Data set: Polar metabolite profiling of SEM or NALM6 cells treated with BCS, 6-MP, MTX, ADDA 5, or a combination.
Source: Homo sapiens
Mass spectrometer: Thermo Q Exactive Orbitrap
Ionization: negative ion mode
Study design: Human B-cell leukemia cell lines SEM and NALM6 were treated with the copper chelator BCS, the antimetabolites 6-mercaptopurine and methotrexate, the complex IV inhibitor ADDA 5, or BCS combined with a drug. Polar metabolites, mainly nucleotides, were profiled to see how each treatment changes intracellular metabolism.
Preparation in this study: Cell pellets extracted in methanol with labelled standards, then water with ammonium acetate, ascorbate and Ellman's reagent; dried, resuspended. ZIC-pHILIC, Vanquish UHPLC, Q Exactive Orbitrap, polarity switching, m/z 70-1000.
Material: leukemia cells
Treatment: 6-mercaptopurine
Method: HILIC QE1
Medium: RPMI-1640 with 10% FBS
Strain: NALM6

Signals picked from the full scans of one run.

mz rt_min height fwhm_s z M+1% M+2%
202.987 3.78 4.5e6 8 - - -
307.004 3.78 4.1e6 11 - - -
184.023 3.78 3.8e6 17 - - -
233.977 3.78 3.5e6 8 - - -
170.958 3.78 3.3e6 10 - - -
123.986 3.78 3.0e6 14 - - -
94.996 3.78 2.3e6 8 - - -
153.007 3.78 1.5e6 6 - - -
243.990 3.78 1.5e6 8 - - -
307.000 3.80 2.4e6 10 - - -
214.987 3.81 5.7e6 25 - - -
134.007 3.81 5.2e6 14 - - -
174.002 3.81 4.8e6 32 - - -
258.095 3.81 4.1e6 13 - - -
78.906 3.81 3.8e6 8 - - -
120.999 3.81 3.6e6 17 - - -
212.018 3.81 3.4e6 14 - - -
220.974 3.81 2.8e6 10 - - -
306.971 3.81 2.7e6 7 - - -
192.979 3.81 2.2e6 10 - - -
351.011 3.81 1.4e6 4 - - -
626.952 3.81 5.8e5 5 - - -
164.989 3.83 5.8e6 16 - - -
235.978 3.83 4.2e6 13 - - -
205.974 3.83 3.4e6 14 - - -
197.977 3.83 3.3e6 22 - - -
173.007 3.83 3.2e6 17 - - -
352.981 3.83 3.0e6 7 - - -
394.923 3.83 2.9e6 5 - - -
167.005 3.83 2.4e6 10 - - -
259.963 3.83 2.4e6 5 - - -
241.974 3.83 2.0e6 4 - - -
259.966 3.83 1.6e6 6 - - -
286.972 3.83 1.4e6 10 - - -
275.014 3.83 1.1e6 5 - - -
128.035 3.86 2.4e6 11 - - -
228.979 3.89 6.8e6 13 - - -
625.950 3.89 6.0e6 4 - - -
641.944 3.89 5.1e6 4 - - -
87.997 3.89 4.1e6 6 - - -
174.099 3.89 2.1e6 11 - - -
170.991 3.89 2.1e6 8 - - -
391.345 3.89 1.9e6 8 - - -
258.092 3.91 3.1e6 4 - - -
154.996 3.91 2.7e6 8 - - -
257.868 3.91 2.5e6 4 - - -
259.963 3.91 1.9e6 5 - - -
307.009 3.91 1.7e6 3 - - -
202.014 3.91 1.6e6 8 - - -
364.992 3.91 1.4e6 10 - - -
257.960 3.94 6.0e6 17 - - -
257.872 3.94 4.4e6 25 - - -
257.939 3.94 2.4e6 5 - - -
394.923 3.94 2.2e6 4 - - -
256.068 3.94 1.4e6 12 - - -
243.990 3.94 1.0e6 5 - - -
398.636 3.96 7.5e5 8 - - -
258.977 3.99 5.2e6 6 - - -
258.008 3.99 5.7e6 13 - - -
302.015 3.99 9.1e5 17 - - -
151.981 4.02 6.7e6 41 - - -
277.996 4.02 6.4e6 14 - - -
185.969 4.02 6.0e6 11 - - -
228.997 4.02 5.0e6 7 - - -
225.997 4.02 4.4e6 6 - - -
641.945 4.02 4.2e6 7 - - -
395.015 4.02 3.6e6 16 - - -
416.947 4.02 1.6e6 10 - - -
260.003 4.02 1.3e6 7 - - -
153.992 4.05 5.1e6 6 - - -
98.743 4.05 4.3e6 8 - - -
243.985 4.05 3.1e6 8 - - -
164.018 4.05 2.7e6 8 - - -
395.175 4.05 2.0e6 7 - - -
625.950 4.07 5.8e6 7 - - -
277.990 4.07 3.5e6 7 - - -
243.990 4.07 3.5e6 3 - - -
200.013 4.07 3.1e6 6 - - -
394.924 4.07 2.8e6 7 - - -
189.979 4.07 2.6e6 6 - - -
98.991 4.07 2.3e6 6 - - -
310.978 4.07 2.2e6 11 - - -
241.974 4.07 1.7e6 13 - - -
321.985 4.09 4.3e6 4 - - -
154.997 4.10 4.5e6 10 - - -
259.963 4.12 1.0e6 6 - - -
229.959 4.15 5.7e6 6 - - -
129.019 4.18 3.6e6 16 - - -
277.990 4.20 2.6e6 6 - - -
237.977 4.20 2.0e6 5 - - -
364.992 4.20 1.7e6 11 - - -
213.982 4.23 4.6e6 6 - - -
261.670 4.25 2.4e6 19 - - -
382.965 4.26 5.9e6 6 - - -
232.986 4.26 4.6e6 13 - - -
229.999 4.26 2.1e6 7 - - -
263.972 4.26 2.1e6 14 - - -
395.023 4.26 1.7e6 3 - - -
305.979 4.26 1.7e6 5 - - -
228.997 4.28 6.6e6 7 - - -
228.979 4.28 6.3e6 20 - - -
234.970 4.28 5.8e6 17 - - -
247.978 4.28 4.8e6 5 - - -
256.974 4.28 4.2e6 5 - - -
258.008 4.28 3.7e6 5 - - -
91.728 4.28 2.8e6 22 - - -
229.016 4.28 2.6e6 11 - - -
410.960 4.30 6.1e6 3 - - -
182.010 4.31 5.5e6 6 - - -
286.972 4.31 1.9e6 6 - - -
398.956 4.34 6.8e6 7 - - -
87.997 4.36 6.3e6 11 - - -
98.743 4.36 5.0e6 11 - - -
395.008 4.36 3.8e6 8 - - -
164.018 4.36 3.1e6 10 - - -
398.967 4.38 6.3e6 10 - - -
214.987 4.39 6.9e6 25 - - -
206.990 4.39 6.0e6 13 - - -
154.963 4.39 4.0e6 11 - - -
201.997 4.39 2.4e6 6 - - -
136.041 4.39 2.3e6 6 - - -
260.003 4.39 1.8e6 5 - - -
302.015 4.39 1.3e6 5 - - -
138.002 4.42 6.6e6 11 - - -
153.993 4.42 5.7e6 8 - - -
177.979 4.42 5.6e6 30 - - -
229.959 4.42 5.5e6 10 - - -
155.976 4.42 4.8e6 37 - - -
259.972 4.42 4.8e6 4 - - -
257.960 4.42 4.7e6 6 - - -
134.007 4.42 4.5e6 37 - - -
232.993 4.42 4.1e6 6 - - -
208.974 4.42 3.9e6 11 - - -
352.981 4.42 2.9e6 5 - - -
167.005 4.42 2.6e6 11 - - -
228.008 4.42 2.1e6 14 - - -
156.002 4.42 1.8e6 10 - - -
258.004 4.44 5.9e6 30 - - -
153.992 4.44 5.5e6 13 - - -
98.991 4.44 1.9e6 6 - - -
91.728 4.47 2.2e6 19 - - -
82.996 4.50 5.5e6 32 - - -
184.023 4.50 4.6e6 29 - - -
258.095 4.50 4.4e6 9 - - -
139.023 4.50 3.7e6 27 - - -
394.915 4.50 3.4e6 18 - - -
274.001 4.50 1.7e6 10 - - -
795.936 4.52 5.3e6 8 - - -
278.984 4.52 5.1e6 5 - - -
139.985 4.52 4.8e6 30 - - -
226.009 4.52 3.9e6 30 - - -
205.974 4.52 3.7e6 22 - - -
395.179 4.52 3.1e6 10 - - -
306.962 4.52 2.9e6 4 - - -
394.759 4.52 2.7e6 10 - - -
263.972 4.52 2.1e6 26 - - -
237.977 4.52 1.9e6 14 - - -
241.974 4.52 1.9e6 6 - - -
233.987 4.52 1.6e6 8 - - -
426.939 4.52 1.5e6 11 - - -
309.993 4.52 1.2e6 11 - - -
275.014 4.52 8.1e5 11 - - -
213.982 4.55 6.2e6 5 - - -
202.987 4.55 3.9e6 24 - - -
140.990 4.55 2.5e6 16 - - -
410.960 4.55 2.3e6 5 - - -
259.999 4.55 1.5e6 10 - - -
416.947 4.55 1.3e6 5 - - -
225.997 4.58 5.4e6 6 - - -
277.990 4.58 5.3e6 20 - - -
154.963 4.58 4.3e6 22 - - -
123.986 4.58 4.0e6 37 - - -
353.975 4.58 3.3e6 20 - - -
229.016 4.58 2.9e6 9 - - -
156.001 4.58 2.3e6 6 - - -
246.970 4.58 2.1e6 12 - - -
201.997 4.58 2.0e6 8 - - -
123.009 4.58 1.6e6 6 - - -
261.974 4.60 6.9e6 19 - - -
154.985 4.60 6.4e6 22 - - -
258.008 4.60 5.0e6 11 - - -
174.002 4.60 4.6e6 37 - - -
188.984 4.60 4.6e6 35 - - -
198.002 4.60 3.7e6 30 - - -
197.977 4.60 3.5e6 10 - - -
212.018 4.60 3.2e6 33 - - -
154.993 4.60 2.7e6 6 - - -
394.909 4.60 2.3e6 11 - - -
310.978 4.60 2.3e6 16 - - -
220.974 4.60 2.3e6 7 - - -
219.982 4.60 2.2e6 8 - - -
151.994 4.60 1.6e6 6 - - -
303.007 4.60 1.2e6 7 - - -
257.940 4.65 1.6e6 5 - - -
321.985 4.68 6.0e6 6 - - -
306.967 4.68 5.8e6 21 - - -
395.015 4.68 3.0e6 21 - - -
307.010 4.68 2.8e6 10 - - -
259.971 4.68 2.8e6 6 - - -
395.941 4.68 2.8e6 13 - - -
